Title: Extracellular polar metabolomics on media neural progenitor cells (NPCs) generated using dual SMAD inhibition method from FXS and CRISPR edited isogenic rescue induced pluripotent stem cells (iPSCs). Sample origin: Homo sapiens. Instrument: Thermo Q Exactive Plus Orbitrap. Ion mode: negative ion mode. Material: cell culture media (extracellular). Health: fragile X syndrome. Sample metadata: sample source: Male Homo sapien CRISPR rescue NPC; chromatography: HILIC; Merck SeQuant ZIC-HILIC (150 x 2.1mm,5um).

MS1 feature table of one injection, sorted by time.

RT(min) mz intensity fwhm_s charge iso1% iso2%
4.52 172.070 7.3e4 33 - - -
4.52 187.073 7.3e4 7 - - -
4.52 174.041 7.0e4 7 - - -
4.52 108.977 6.9e4 6 - - -
4.52 172.051 6.8e4 14 - - -
4.52 158.054 6.8e4 10 - - -
4.52 106.048 6.6e4 7 - - -
4.52 215.068 6.5e4 9 - - -
4.52 125.071 6.2e4 7 - - -
4.55 146.054 1.7e5 23 - - -
4.55 118.003 1.4e5 7 - - -
4.55 147.030 1.3e5 7 - - -
4.55 201.089 1.0e5 7 - - -
4.55 164.057 9.1e4 29 - - -
4.55 170.046 7.7e4 17 - - -
4.55 217.073 7.7e4 30 - - -
4.55 149.054 6.7e4 10 - - -
4.55 207.088 6.4e4 10 - - -
4.55 144.019 6.0e4 6 - - -
4.55 108.995 5.5e4 24 - - -
4.55 326.125 1.5e5 26 1 12 -
4.57 144.102 1.1e5 14 - - -
4.57 94.976 1.1e5 9 - - -
4.57 157.086 7.5e4 46 - - -
4.57 117.927 7.4e4 27 - - -
4.57 136.014 6.8e4 33 - - -
4.57 165.018 5.7e4 6 - - -
4.57 334.897 8.6e4 10 - - -
4.62 130.929 7.5e4 26 - - -
4.64 116.906 8.1e4 9 - - -
4.64 137.071 6.3e4 9 - - -
4.67 95.979 7.1e5 32 - - -
4.69 130.050 2.2e5 20 - - -
4.69 166.017 2.1e5 73 - - -
4.69 190.017 1.2e5 16 - - -
4.69 190.036 1.2e5 26 - - -
4.71 248.023 1.2e5 17 - - -
4.71 127.039 8.8e4 79 - - -
4.71 165.040 8.3e4 7 - - -
4.71 154.050 6.5e4 9 - - -
4.71 462.174 6.1e4 11 1 23 -
4.71 107.049 5.9e4 9 - - -
4.74 181.050 2.6e5 17 - - -
4.74 209.913 9.1e4 13 - - -
4.74 137.986 6.4e4 13 - - -
4.74 111.044 6.0e4 9 - - -
4.74 74.992 5.8e4 9 - - -
4.76 180.066 2.4e5 19 - - -
4.76 164.063 1.3e5 7 - - -
4.76 144.066 1.0e5 98 - - -
4.76 152.034 9.1e4 31 - - -
4.79 238.128 1.5e5 37 - - -
4.79 115.050 9.9e4 20 - - -
4.79 180.077 9.9e4 14 - - -
4.79 138.055 9.0e4 9 - - -
4.79 72.008 8.8e4 23 - - -
4.79 137.071 8.5e4 10 - - -
4.79 117.045 8.3e4 13 - - -
4.79 117.055 7.9e4 24 - - -
4.79 343.073 7.0e4 19 1 27 -
4.79 95.060 6.4e4 10 - - -
4.79 266.152 6.0e4 151 - - -
4.79 149.993 5.9e4 16 - - -
4.79 185.154 5.8e4 7 - - -
4.79 279.039 3.2e5 14 1 11 33
4.81 243.062 6.9e5 14 1 12 5
4.83 351.133 5.3e5 19 1 22 -
4.83 408.142 4.8e5 13 1 21 3
4.83 115.002 4.8e5 166 - - -
4.83 306.058 9.8e4 11 - - -
4.83 375.160 7.9e4 25 - - -
4.86 204.063 1.5e5 21 - - -
4.86 431.169 9.5e4 17 1 19 -
4.86 165.018 7.1e4 7 - - -
4.88 94.003 2.2e5 10 - - -
4.88 416.015 1.8e5 19 1 21 17
4.88 340.033 1.7e5 15 - - -
4.88 151.061 1.1e5 36 - - -
4.88 98.035 1.1e5 10 - - -
4.88 398.004 9.8e4 17 1 21 -
4.88 140.045 9.7e4 14 - - -
4.88 245.078 8.1e4 13 - - -
4.88 154.050 6.3e4 14 - - -
4.88 164.138 5.5e4 9 - - -
4.90 202.108 2.1e5 20 - - -
4.90 199.073 1.3e5 21 - - -
4.90 192.066 1.2e5 23 - - -
4.90 109.028 1.0e5 29 - - -
4.90 158.054 8.3e4 14 - - -
4.90 147.055 8.2e4 14 - - -
4.90 96.044 8.2e4 29 - - -
4.90 360.019 8.1e4 23 - - -
4.90 220.084 7.2e4 10 - - -
4.90 123.030 6.6e4 7 - - -
4.95 103.998 1.0e5 119 - - -
4.98 292.140 3.5e5 19 - - -
4.98 162.078 2.1e5 16 - - -
4.98 97.003 1.4e5 4 - - -
4.98 142.040 1.3e5 26 - - -
4.98 203.057 1.2e5 39 - - -
4.98 215.093 1.1e5 16 - - -
4.98 212.057 1.0e5 21 - - -
4.98 136.014 9.2e4 11 - - -
4.98 172.051 9.0e4 14 - - -
4.98 165.040 8.4e4 16 - - -
4.98 197.082 7.1e4 7 - - -
4.98 93.044 7.0e4 9 - - -
4.98 187.081 6.7e4 14 - - -
4.98 192.077 6.7e4 7 - - -
4.98 187.098 6.3e4 10 - - -
4.98 206.068 5.8e4 6 - - -
4.98 197.092 5.8e4 6 - - -
4.98 244.120 5.5e4 27 - - -
5.00 267.066 4.8e5 23 - - -
5.00 236.056 1.0e5 21 - - -
5.00 251.107 3.5e5 16 1 14 -
5.02 150.055 7.6e4 7 - - -
5.02 485.134 6.7e4 155 - - -
5.05 170.996 5.8e5 125 - - -
5.05 160.061 4.3e5 16 - - -
5.05 155.946 4.0e5 21 - - -
5.05 139.006 2.2e5 106 - - -
5.05 286.912 2.0e5 50 - - -
5.05 294.888 1.2e5 17 - - -
5.05 174.961 1.1e5 21 - - -
5.05 213.078 1.1e5 39 - - -
5.05 91.039 9.6e4 9 - - -
5.05 122.071 9.5e4 6 - - -
5.05 134.972 9.3e4 14 - - -
5.05 154.086 7.6e4 9 - - -
5.05 281.108 7.1e4 20 - - -
5.05 293.144 5.9e4 16 - - -
5.05 382.001 5.6e4 16 - - -
5.07 96.976 6.8e5 76 - - -
5.07 310.902 4.6e5 19 - - -
5.07 156.943 2.3e5 23 - - -
5.07 298.157 9.2e4 157 - - -
5.07 121.059 6.8e4 6 - - -
5.07 425.073 5.4e4 14 - - -
5.07 287.912 5.4e4 4 - - -
5.08 292.892 7.0e5 21 - - -
5.08 370.869 1.3e5 26 - - -
5.09 234.921 1.7e5 27 - - -
5.09 293.891 1.4e5 19 1 9 9
5.09 311.902 1.2e5 17 - - -
5.09 312.899 8.6e4 17 - - -
5.09 206.046 8.3e4 16 - - -
5.09 258.921 6.4e4 20 - - -
5.12 174.954 6.0e5 21 - - -
5.12 162.022 3.4e5 13 - - -
5.12 253.032 2.7e5 24 - - -
5.12 158.958 1.6e5 11 - - -
5.12 90.970 1.5e5 84 - - -
5.12 288.909 1.3e5 20 - - -
5.12 223.009 1.1e5 11 - - -
5.12 226.968 9.0e4 10 - - -
5.12 92.031 8.5e4 14 - - -
5.12 262.990 5.6e4 7 - - -
5.12 365.967 5.5e4 4 - - -
5.14 89.032 6.6e5 6 - - -
5.14 208.934 3.9e5 89 - - -
5.14 269.979 3.8e5 11 - - -
5.14 233.924 3.1e5 36 - - -
5.14 192.997 2.7e5 13 - - -
5.14 287.990 2.6e5 10 - - -
5.14 406.903 1.9e5 49 1 32 -
5.14 271.975 1.6e5 10 - - -
5.14 366.963 1.6e5 11 1 10 6
5.14 335.988 1.6e5 10 - - -
5.14 189.045 1.4e5 9 - - -
5.14 222.011 1.3e5 7 - - -
5.14 272.972 1.2e5 10 - - -
5.14 289.986 1.2e5 9 1 14 -
5.14 97.180 1.1e5 11 - - -
5.14 336.899 1.1e5 27 - - -
5.14 95.013 9.4e4 36 - - -
5.14 364.889 6.6e4 20 - - -
5.14 337.985 6.3e4 3 - - -
5.14 290.983 6.2e4 10 - - -
5.14 356.121 5.9e4 13 - - -
5.15 298.990 2.4e5 10 1 7 6
5.15 348.953 1.1e5 13 1 17 -
5.17 213.089 7.0e5 6 - - -
5.17 173.082 7.0e5 9 - - -
5.17 202.073 6.7e5 9 - - -
5.17 110.035 6.7e5 10 - - -
5.17 146.035 6.6e5 6 - - -
5.17 89.027 6.4e5 26 - - -
5.17 133.040 6.4e5 6 - - -
5.17 183.067 6.2e5 6 - - -
5.17 184.062 5.9e5 6 - - -
5.17 210.078 5.9e5 7 - - -
5.17 95.024 5.9e5 9 - - -
5.17 119.024 5.8e5 6 - - -
5.17 225.089 5.8e5 3 1 15 -
5.17 158.046 5.4e5 6 - - -
5.17 216.088 5.4e5 9 - - -
5.17 200.093 5.4e5 6 - - -
5.17 228.089 5.3e5 3 - - -
5.17 119.060 5.2e5 6 - - -
